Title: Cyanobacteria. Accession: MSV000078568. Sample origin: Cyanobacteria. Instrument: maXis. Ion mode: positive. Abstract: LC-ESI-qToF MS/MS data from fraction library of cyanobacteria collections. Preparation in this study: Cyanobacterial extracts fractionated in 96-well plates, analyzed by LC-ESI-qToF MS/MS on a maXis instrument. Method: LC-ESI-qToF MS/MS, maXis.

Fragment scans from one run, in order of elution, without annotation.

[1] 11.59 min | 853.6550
56.904, 3898
177.120, 3382
184.950, 3382
189.196, 4044
226.993, 10000
291.246, 5662
321.200, 3089
325.305, 3236
362.995, 4191
415.397, 3382
453.262, 3016
498.977, 3675
546.913, 3162
583.976, 6102
585.560, 4924
586.560, 7649
590.775, 2942
597.518, 4411
599.537, 5147
600.531, 4853
634.974, 5293
649.328, 3016
664.755, 3016
719.980, 5000
749.823, 2942
850.677, 4191
851.783, 9560
851.890, 7058

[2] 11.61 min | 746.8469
123.138, 961
146.149, 997
161.159, 874
174.989, 787
200.987, 1259
226.991, 3513
243.059, 997
249.226, 734
268.134, 787
273.322, 769
335.283, 717
349.252, 699
430.988, 717
463.950, 699
491.492, 734
495.652, 804
523.332, 1031
547.568, 734
580.995, 769
676.551, 822
693.468, 752
695.877, 717
709.345, 734
709.501, 10000
710.505, 3777
743.952, 769
744.864, 3567
744.951, 822

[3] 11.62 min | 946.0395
95.066, 3914
174.965, 3564
226.992, 10000
244.968, 5220
267.015, 3564
270.005, 3564
307.201, 3740
336.012, 3826
340.239, 3914
358.024, 3652
362.989, 9565
367.260, 3999
416.350, 5132
437.265, 3999
439.238, 3914
467.683, 4521
470.420, 3740
472.996, 3826
475.093, 3826
475.905, 3914
498.992, 3564
529.542, 4260
575.501, 4175
613.339, 3652
632.378, 3826
741.474, 4087
859.538, 3564
943.831, 5391

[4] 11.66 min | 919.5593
175.038, 2500
227.062, 10000
251.278, 2941
319.368, 2696
341.377, 2941
363.107, 2500
431.117, 3678
431.156, 2796
465.450, 3972
492.461, 4365
503.480, 3530
520.511, 2551
563.539, 4069
590.435, 2551
591.544, 3186
678.627, 2992
720.733, 2551
746.912, 3237
770.808, 2500
815.932, 3530
832.952, 8239
833.960, 6229
859.947, 2599
876.011, 3923
901.980, 2893
902.986, 7010
917.004, 2893
917.973, 2500

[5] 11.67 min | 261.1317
120.140, 4268
162.161, 4513
174.201, 4878
181.079, 5854
259.243, 10000

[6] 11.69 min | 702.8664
122.156, 751
146.190, 1092
159.044, 3516
186.192, 734
201.767, 699
227.063, 10000
239.237, 751
268.984, 751
295.083, 1416
363.101, 3242
401.405, 785
431.125, 7969
432.134, 1484
433.121, 1143
439.068, 956
463.370, 853
466.761, 751
499.147, 3174
567.166, 2355
568.174, 1058
631.781, 922
670.310, 785
682.469, 887
698.831, 836
699.333, 3396
699.826, 3276
700.337, 1229
701.086, 717

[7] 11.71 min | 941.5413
130.052, 839
227.063, 2151
243.725, 857
269.873, 1014
295.092, 961
337.091, 1399
383.410, 857
393.227, 961
466.758, 10000
467.762, 2238
491.578, 909
499.147, 1189
503.496, 1171
504.494, 1399
609.553, 1206
635.192, 1014
689.784, 857
699.624, 1591
700.621, 1136
703.203, 927
815.930, 909
818.977, 909
865.932, 1014
874.158, 1102
899.001, 909
938.010, 961
938.153, 1049
939.233, 1031

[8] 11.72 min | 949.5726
129.116, 1125
159.045, 981
189.145, 961
227.058, 2639
231.186, 1022
239.224, 961
279.326, 900
415.489, 961
421.095, 941
466.759, 10000
467.762, 6787
470.527, 920
480.484, 1043
497.558, 941
503.489, 1697
504.496, 1329
534.523, 1145
552.522, 1002
579.535, 1432
591.538, 1779
592.566, 1002
593.531, 1207
642.808, 981
669.710, 941
677.607, 920
821.371, 1002
946.141, 1104
947.174, 1125

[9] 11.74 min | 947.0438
159.035, 802
176.174, 1008
227.062, 3359
271.125, 952
284.862, 914
353.340, 840
363.103, 933
443.092, 877
453.452, 933
466.347, 840
466.759, 10000
467.762, 6230
468.765, 1250
499.736, 858
503.482, 1624
514.469, 877
538.617, 821
559.513, 1586
572.254, 1008
579.540, 1362
591.549, 1306
677.627, 2837
678.627, 1418
700.608, 1268
729.964, 1045
817.955, 1231
942.976, 1063
943.001, 914

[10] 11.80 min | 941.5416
227.062, 4769
295.081, 1374
363.101, 1842
377.452, 1067
431.124, 3200
466.760, 3312
467.767, 1083
499.142, 1971
514.479, 1163
522.839, 1422
525.488, 1180
527.518, 1002
537.487, 1681
538.497, 1535
554.505, 1245
613.527, 986
639.564, 1034
674.596, 1261
699.614, 10000
700.621, 3312
701.622, 1439
815.948, 1341
892.943, 1116
923.970, 1051
924.989, 1051
926.004, 1261
938.055, 1341
938.125, 1131

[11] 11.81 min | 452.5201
161.057, 6725
189.076, 10000
222.023, 7089
231.004, 7089
256.275, 7089
259.149, 7999
362.867, 8180
383.464, 6725
383.928, 7271
385.364, 7089
413.454, 8908
424.450, 9090
450.324, 6725

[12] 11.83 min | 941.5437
159.041, 1040
227.063, 5375
295.085, 1002
305.359, 1098
363.097, 2794
431.120, 3312
452.739, 1118
466.759, 7454
500.147, 1118
514.462, 1021
515.480, 1425
537.487, 1946
557.480, 1059
567.162, 1059
591.550, 1040
601.535, 1232
613.535, 1386
639.572, 2042
660.725, 1040
699.612, 10000
700.620, 4525
701.624, 1946
703.194, 1599
729.190, 1079
771.220, 2390
939.117, 1079
939.225, 1291
939.969, 1329

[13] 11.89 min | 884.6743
227.062, 503
459.435, 325
477.451, 362
503.493, 345
513.483, 325
515.496, 540
521.503, 288
531.497, 2515
532.497, 647
536.500, 419
548.501, 825
549.513, 2344
550.517, 637
551.523, 375
559.501, 1733
560.508, 617
590.537, 426
591.547, 10000
592.549, 2668
593.552, 600
607.554, 426
608.555, 2461
609.564, 4448
610.569, 1703
611.568, 298
869.977, 630
870.978, 449
883.099, 566

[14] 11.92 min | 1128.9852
155.166, 419
159.040, 518
213.194, 403
295.085, 535
312.075, 387
363.096, 452
379.107, 461
397.435, 370
421.450, 395
426.919, 403
431.124, 1003
447.781, 518
448.128, 411
462.337, 370
466.163, 419
466.757, 10000
467.763, 4573
468.765, 748
491.110, 362
546.402, 378
637.817, 362
673.807, 387
963.196, 403
965.275, 526
1030.752, 362
1047.770, 378
1062.998, 378
1127.232, 510

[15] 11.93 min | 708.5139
159.043, 357
227.064, 586
290.107, 364
316.266, 350
363.106, 357
380.931, 428
383.320, 428
439.418, 3064
440.414, 764
455.489, 364
495.504, 10000
496.508, 3594
497.510, 1407
551.597, 5044
552.168, 371
552.598, 1371
553.595, 507
554.003, 464
607.684, 2072
608.686, 757
639.280, 457
662.272, 436
663.773, 6294
664.776, 3743
665.781, 364
666.770, 400
705.804, 764
706.137, 364

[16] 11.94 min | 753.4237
64.927, 773
94.114, 728
187.081, 591
189.008, 728
205.185, 803
227.059, 1061
228.067, 712
353.090, 864
363.102, 606
380.092, 728
431.104, 606
467.763, 606
584.183, 667
595.558, 637
600.538, 591
663.790, 591
685.765, 10000
686.275, 606
686.766, 5059
687.781, 2242
691.819, 682
709.722, 3044
710.726, 894
711.718, 1818
712.734, 879
750.768, 651
750.907, 833
751.856, 561

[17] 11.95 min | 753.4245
94.109, 287
146.190, 458
164.805, 654
185.223, 299
227.061, 928
419.450, 281
431.130, 458
431.918, 287
448.456, 281
466.503, 293
547.091, 318
663.779, 342
684.124, 281
684.368, 293
685.768, 10000
686.770, 3696
686.863, 299
687.778, 1320
688.773, 385
703.788, 305
709.725, 818
710.723, 507
711.720, 1050
712.721, 629
713.750, 379
726.829, 373
750.882, 434
751.909, 617

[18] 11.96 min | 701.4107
91.023, 875
159.040, 2862
160.044, 835
227.061, 9304
228.067, 915
295.085, 1551
309.093, 855
363.101, 4096
431.122, 10000
432.130, 1233
433.127, 1512
499.144, 2247
565.603, 895
567.158, 1989
598.676, 776
631.767, 1253
632.769, 1094
635.198, 1034
669.793, 994
670.276, 1054
670.829, 895
680.037, 895
689.789, 915
698.821, 3917
699.327, 3419
699.479, 815
699.740, 1153
699.817, 2486

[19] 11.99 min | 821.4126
76.952, 782
157.171, 697
159.039, 1241
160.185, 748
161.181, 595
161.204, 833
227.061, 2705
241.158, 612
277.065, 731
359.014, 765
363.095, 1224
379.282, 765
386.452, 697
431.124, 663
536.651, 595
547.361, 629
549.459, 646
603.879, 646
646.614, 595
670.917, 612
685.483, 681
685.767, 10000
686.769, 5542
687.774, 1565
751.341, 646
753.776, 646
754.963, 612
761.623, 612

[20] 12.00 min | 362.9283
91.029, 588
157.066, 681
159.042, 3855
227.063, 10000
229.068, 573
293.270, 774
360.400, 898
361.325, 1130
361.410, 619

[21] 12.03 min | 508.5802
175.028, 6460
263.266, 6770
287.297, 6460
305.110, 5846
309.247, 6615
346.972, 6770
357.327, 7539
374.294, 5382
382.141, 8767
414.974, 8767
421.439, 10000
438.401, 5537
438.449, 4309
439.371, 4461
439.400, 8308
472.027, 7229
489.661, 5846
492.727, 5382
505.575, 4461
506.791, 4923

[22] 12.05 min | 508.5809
135.039, 8702
173.110, 7404
227.009, 8147
301.245, 10000
304.977, 8330
311.174, 6665
331.016, 7959
342.314, 7220
372.263, 9069
439.276, 9257
466.657, 7775
469.434, 7032
505.434, 7404
506.545, 6849
506.671, 6665

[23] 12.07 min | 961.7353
184.224, 4068
227.009, 5032
228.012, 3103
235.191, 3242
283.268, 3378
300.264, 3103
313.251, 2826
354.986, 3173
363.006, 3242
386.421, 3308
422.387, 2896
455.409, 3655
466.652, 10000
467.654, 6548
545.387, 3103
575.407, 3586
587.535, 3793
588.722, 3034
604.605, 4345
685.610, 3103
706.677, 2965
733.712, 3998
824.307, 3103
890.897, 3998
958.797, 3378
958.843, 3447
959.139, 3103
960.034, 5860

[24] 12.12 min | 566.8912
159.044, 4585
214.262, 538
227.061, 10000
228.063, 1406
266.096, 636
291.333, 562
295.081, 5317
296.087, 575
325.027, 660
331.935, 538
363.102, 8877
363.148, 636
364.104, 1406
431.122, 9106
431.988, 562
432.132, 844
433.135, 819
454.728, 623
510.841, 575
526.581, 660
532.614, 575
533.115, 660
534.108, 587
534.596, 599
548.618, 673
564.872, 1772
564.921, 1064
566.897, 1345

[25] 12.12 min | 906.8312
149.104, 1274
159.042, 1448
227.063, 10000
295.080, 1949
363.100, 3879
431.117, 2510
499.143, 3784
537.485, 3513
538.497, 1544
555.501, 2258
556.513, 1660
565.518, 1641
567.165, 2781
575.543, 1448
581.496, 1428
582.571, 1294
587.545, 1757
625.567, 1737
626.564, 1351
631.561, 5869
632.568, 1873
635.180, 2240
637.199, 1428
703.201, 2104
771.235, 1564
853.940, 1660
903.992, 3765
905.003, 2278

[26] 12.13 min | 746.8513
159.044, 1338
227.061, 3090
278.322, 1434
289.314, 1497
293.118, 1752
321.360, 1369
323.020, 1369
363.098, 1879
406.320, 1497
414.296, 1593
431.124, 1497
448.147, 1466
461.545, 1466
466.763, 2006
494.830, 1561
541.146, 1401
541.281, 1497
552.953, 1466
567.167, 1624
668.937, 1656
709.725, 6914
710.724, 4779
729.958, 1401
744.089, 1848
744.687, 1369
744.947, 2229
745.087, 10000
745.194, 3726

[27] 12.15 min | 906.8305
159.043, 1790
227.064, 10000
363.100, 3782
431.118, 1477
511.485, 1566
537.488, 5771
538.499, 1655
545.546, 1252
555.511, 2461
563.947, 1499
565.513, 1365
567.166, 1521
568.155, 1252
581.498, 1969
587.541, 2103
599.519, 1343
613.538, 1298
625.562, 1410
631.561, 4363
632.556, 3647
635.189, 3445
637.183, 1365
662.687, 1276
703.203, 2080
771.226, 1991
887.984, 1298
904.002, 5435
905.012, 4451

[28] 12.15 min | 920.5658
159.043, 1456
227.061, 3662
291.332, 1004
335.350, 1122
372.166, 1024
431.117, 2166
475.490, 1122
478.503, 1359
479.494, 1161
499.131, 1536
503.488, 10000
504.494, 3110
518.483, 2441
531.497, 1318
578.556, 1771
579.548, 1240
580.568, 1240
591.539, 4487
592.550, 2047
607.537, 2815
608.553, 1398
652.171, 1299
677.625, 1260
678.646, 1437
819.954, 1359
863.924, 1378
904.021, 1201
917.978, 1221

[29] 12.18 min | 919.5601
227.064, 2297
379.099, 1357
431.125, 1749
448.439, 1566
503.488, 10000
504.488, 5533
505.492, 1880
521.506, 2061
531.493, 1436
535.529, 1697
536.499, 2036
537.503, 1801
548.501, 1801
563.556, 2061
579.551, 1722
591.547, 5116
591.634, 1487
592.557, 1540
607.539, 3002
608.547, 2272
609.559, 2011
660.619, 1905
677.619, 1487
678.634, 2427
703.200, 1671
720.235, 1671
901.993, 1983
917.082, 1461

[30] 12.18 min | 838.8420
159.039, 829
191.041, 608
227.062, 10000
228.071, 760
291.334, 1022
295.085, 967
347.383, 760
363.100, 1271
371.073, 635
431.123, 1782
438.381, 622
445.509, 663
499.143, 1671
500.141, 677
501.156, 608
508.846, 677
523.867, 622
567.161, 1713
568.169, 953
569.790, 704
609.227, 649
631.775, 801
635.181, 981
703.204, 2832
771.231, 608
793.957, 746
835.222, 829
836.183, 815

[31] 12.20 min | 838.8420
159.042, 1722
160.179, 753
173.165, 853
227.060, 10000
228.060, 1053
228.215, 769
291.329, 1037
295.084, 1171
311.084, 803
352.369, 803
363.100, 1588
365.290, 753
431.126, 2441
432.121, 736
499.142, 1020
552.781, 820
567.158, 1890
585.730, 1538
613.790, 769
635.183, 3496
644.151, 803
703.209, 1923
756.878, 1020
771.233, 870
775.966, 920
816.699, 820
835.861, 803
837.237, 769

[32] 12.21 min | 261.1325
108.011, 7682
130.877, 6785
156.087, 9464
189.074, 10000
191.077, 8033
233.276, 6252
259.238, 10000
259.273, 6427

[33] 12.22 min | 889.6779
227.058, 4741
291.335, 2803
305.318, 2699
363.099, 2941
502.602, 2423
521.501, 3460
531.492, 4601
533.516, 2491
549.511, 4776
550.525, 3289
559.510, 4188
591.552, 8341
592.546, 5329
603.754, 2388
608.558, 2734
609.563, 4601
610.563, 2111
635.182, 2699
673.780, 3114
685.792, 8545
686.786, 2906
769.933, 3600
787.952, 4013
788.946, 3289
886.085, 2250
886.974, 3289
887.107, 2491
888.002, 10000

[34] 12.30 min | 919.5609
227.064, 1292
439.371, 712
476.495, 801
501.522, 614
503.487, 5654
504.490, 1914
505.492, 908
520.500, 855
521.493, 721
535.491, 757
536.502, 677
537.508, 811
563.540, 926
565.513, 811
566.519, 1051
591.544, 1282
607.549, 1870
678.651, 614
788.242, 650
814.938, 1104
830.930, 659
858.933, 685
874.987, 677
899.960, 1781
900.949, 980
901.976, 819
902.982, 632
917.985, 10000

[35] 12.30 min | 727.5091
159.044, 383
207.197, 335
227.060, 606
253.085, 343
324.388, 335
465.438, 375
470.505, 439
472.506, 343
535.871, 343
554.171, 494
560.656, 486
589.684, 502
593.092, 383
604.490, 327
685.612, 399
685.765, 10000
685.841, 598
686.535, 343
686.772, 4602
686.951, 351
687.771, 1515
703.231, 327
723.824, 367
724.997, 359
725.121, 391
725.335, 327
725.817, 463
725.890, 726

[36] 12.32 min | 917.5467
159.036, 2066
227.062, 6861
243.044, 1760
503.488, 10000
504.492, 6655
531.488, 2628
537.511, 5176
538.522, 2831
539.509, 2475
563.518, 2169
565.520, 3674
566.519, 3443
591.547, 2219
593.558, 2118
607.554, 2194
608.558, 1965
677.640, 1785
785.911, 2015
814.932, 1811
830.937, 3648
831.932, 2603
832.955, 1862
857.930, 3162
858.944, 2881
873.985, 1811
899.965, 2347
900.966, 1811
901.978, 3852

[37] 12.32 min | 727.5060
122.160, 324
204.245, 308
209.179, 391
227.061, 657
316.064, 391
371.349, 316
391.441, 308
405.190, 366
421.078, 408
421.123, 308
436.443, 333
460.943, 391
515.115, 391
545.397, 366
547.770, 316
559.831, 358
664.184, 316
684.570, 341
685.767, 10000
686.774, 6279
687.773, 2130
687.875, 474
688.777, 466
689.815, 457
723.878, 366
725.378, 333
725.853, 399
725.923, 591

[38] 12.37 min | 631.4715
143.010, 734
159.042, 1738
188.188, 497
191.231, 632
221.078, 519
227.061, 8228
239.209, 542
243.079, 530
264.297, 688
295.084, 2100
353.438, 553
363.103, 9595
364.113, 677
373.320, 621
393.358, 530
425.345, 643
431.123, 10000
433.122, 790
466.765, 598
499.142, 1908
499.710, 576
504.679, 542
561.506, 598
606.999, 632
629.409, 530
629.721, 553
629.778, 609
629.814, 1298

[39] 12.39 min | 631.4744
90.894, 806
143.007, 1093
149.060, 896
159.042, 4731
227.061, 5879
295.083, 1433
338.137, 825
354.419, 825
361.132, 842
363.105, 10000
364.107, 1416
431.124, 7798
432.124, 986
461.084, 842
466.464, 806
468.775, 825
499.147, 6221
500.153, 878
528.428, 825
599.187, 842
599.226, 842
600.164, 860
628.696, 914
628.739, 878
628.964, 896
629.633, 825
629.767, 986
629.807, 1237

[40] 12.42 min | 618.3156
191.236, 691
227.058, 1132
277.143, 662
299.168, 970
315.209, 8633
316.212, 1412
317.208, 3088
318.204, 1442
333.228, 5366
333.826, 647
334.233, 2133
335.225, 2690
352.972, 750
468.402, 662
521.476, 5649
522.480, 2089
523.418, 691
523.478, 3442
524.484, 1632
561.691, 765
563.521, 985
564.515, 1132
577.566, 10000
578.563, 3337
579.563, 3779
580.571, 1427
615.781, 691
616.714, 662

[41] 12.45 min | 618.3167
159.040, 1628
217.030, 996
227.061, 881
243.043, 900
283.207, 939
300.177, 1111
301.174, 900
315.208, 5786
316.211, 3447
317.212, 2566
333.229, 4004
334.239, 977
335.227, 3027
343.228, 1628
347.122, 900
521.478, 10000
522.479, 1973
523.475, 4810
524.479, 1360
548.840, 939
562.521, 1954
577.565, 5845
578.573, 2338
579.564, 1743
580.568, 2164
600.906, 1053
614.858, 1035
615.730, 1130

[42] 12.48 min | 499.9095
94.017, 691
156.906, 454
159.002, 3464
184.938, 553
226.830, 365
227.007, 10000
228.008, 681
229.013, 721
282.347, 345
294.983, 356
295.011, 977
298.188, 454
342.210, 385
363.015, 2310
363.086, 484
385.275, 493
386.969, 424
431.011, 356
453.355, 434
456.956, 405
474.410, 415
496.699, 464
496.963, 523
497.419, 464
497.433, 316
497.445, 760
497.717, 365
